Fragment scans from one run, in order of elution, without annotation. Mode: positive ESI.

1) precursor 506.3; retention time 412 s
TALL, over 50%: m/z 506.3
SHORT, up to 15%: m/z 159.0; 288.9; 365.3; 434.3; 441.3; 447.2; 487.0; 488.8; 499.0

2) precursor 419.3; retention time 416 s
TALL, over 50%: m/z 419.2; 419.3
SHORT, up to 15%: m/z 149.0; 259.4; 313.0; 319.1; 347.5; 370.7; 384.3; 398.4

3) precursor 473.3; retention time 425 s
TALL, over 50%: m/z 473.3
SHORT, up to 15%: m/z 220.9; 275.1; 305.1; 327.9; 334.2; 360.9; 411.2; 420.8; 471.3

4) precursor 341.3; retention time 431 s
TALL, over 50%: m/z 341.3
SHORT, up to 15%: m/z 179.1; 185.0; 207.1; 211.2; 263.2; 281.2; 291.0; 310.9; 312.1

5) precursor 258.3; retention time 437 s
TALL, over 50%: m/z 258.3
MEDIUM, 15 to 50%: m/z 189.2
SHORT, up to 15%: m/z 137.1; 179.0; 181.1; 183.9; 198.9; 254.9; 256.3; 256.3

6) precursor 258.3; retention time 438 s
TALL, over 50%: m/z 258.3
SHORT, up to 15%: m/z 56.0; 204.7; 207.0; 207.2; 219.1; 230.2; 236.9; 239.1; 256.3

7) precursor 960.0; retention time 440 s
TALL, over 50%: m/z 960.0
SHORT, up to 15%: m/z 362.9; 544.2; 696.9; 697.7; 763.4; 774.2; 838.1; 847.1; 895.2

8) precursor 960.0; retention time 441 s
TALL, over 50%: m/z 960.0
SHORT, up to 15%: m/z 384.1; 427.2; 552.3; 686.8; 759.2; 872.2; 876.3; 882.6; 910.4

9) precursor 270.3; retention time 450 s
TALL, over 50%: m/z 270.3
SHORT, up to 15%: m/z 129.0; 134.0; 141.1; 159.0; 180.0; 189.9; 199.1; 230.0; 248.9

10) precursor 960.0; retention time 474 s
TALL, over 50%: m/z 960.0
SHORT, up to 15%: m/z 288.9; 366.9; 754.0; 794.8; 861.7; 864.7; 869.8; 925.2; 960.1

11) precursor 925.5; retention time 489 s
TALL, over 50%: m/z 922.0
MEDIUM, 15 to 50%: m/z 923.0
SHORT, up to 15%: m/z 159.0; 587.3; 678.0; 790.0; 845.3; 855.3; 857.9; 924.0

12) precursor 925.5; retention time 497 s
TALL, over 50%: m/z 922.0
MEDIUM, 15 to 50%: m/z 923.0
SHORT, up to 15%: m/z 321.9; 663.7; 678.0; 695.2; 790.0; 820.2; 924.0; 925.5

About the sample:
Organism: Cyanobacteria
Instrument: maXis
Preparation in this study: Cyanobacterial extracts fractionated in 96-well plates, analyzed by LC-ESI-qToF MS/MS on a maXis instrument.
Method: LC-ESI-qToF MS/MS, maXis
Title: Cyanobacteria
MassIVE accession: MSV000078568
